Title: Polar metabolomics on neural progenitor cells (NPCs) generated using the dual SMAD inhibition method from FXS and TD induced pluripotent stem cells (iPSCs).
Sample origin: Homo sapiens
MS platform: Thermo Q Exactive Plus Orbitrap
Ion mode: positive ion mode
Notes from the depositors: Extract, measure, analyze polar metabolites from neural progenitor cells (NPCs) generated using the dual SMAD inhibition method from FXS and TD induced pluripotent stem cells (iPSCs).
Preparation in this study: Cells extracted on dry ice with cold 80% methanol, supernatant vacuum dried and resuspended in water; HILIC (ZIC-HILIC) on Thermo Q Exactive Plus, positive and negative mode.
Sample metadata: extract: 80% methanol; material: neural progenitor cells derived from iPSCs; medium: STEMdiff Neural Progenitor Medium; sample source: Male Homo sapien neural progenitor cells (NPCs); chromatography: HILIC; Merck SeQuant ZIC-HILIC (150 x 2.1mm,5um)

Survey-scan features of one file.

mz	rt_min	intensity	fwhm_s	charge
87.056	7.91	1.8e5	18	-
170.033	7.91	1.6e5	17	-
89.071	7.91	1.5e5	83	-
488.235	7.91	9.8e4	13	-
384.007	7.91	7.9e4	18	-
131.342	7.94	4.6e5	8	-
343.164	7.94	2.9e5	16	-
178.059	7.94	2.3e5	8	-
115.050	7.94	2.3e5	14	-
338.050	7.94	1.7e5	7	-
154.059	7.94	1.6e5	10	-
318.129	7.94	1.3e5	14	-
172.045	7.94	1.1e5	10	-
208.100	7.94	1.1e5	43	-
110.060	7.94	8.6e4	10	-
129.070	7.96	4.0e5	11	-
259.107	7.96	3.5e5	11	-
361.087	7.96	3.0e5	10	-
194.077	7.96	2.8e5	11	-
389.179	7.96	2.8e5	6	-
172.116	7.96	2.5e5	8	-
283.110	7.96	2.0e5	11	-
171.145	7.96	1.7e5	18	-
133.101	7.96	1.6e5	45	-
213.072	7.96	1.1e5	10	-
446.159	7.98	3.9e5	8	-
131.082	7.98	3.0e5	13	-
125.000	7.98	2.0e5	10	-
100.040	7.98	1.9e5	11	-
396.081	7.98	1.2e5	7	-
430.229	7.98	9.9e4	14	-
284.080	8.01	5.1e5	16	-
200.053	8.01	3.4e5	7	-
195.088	8.01	2.4e5	174	-
421.080	8.01	2.1e5	6	-
377.104	8.01	1.9e5	7	-
126.055	8.01	1.8e5	83	-
220.133	8.01	1.8e5	20	-
279.101	8.01	1.6e5	67	-
141.051	8.01	1.5e5	8	-
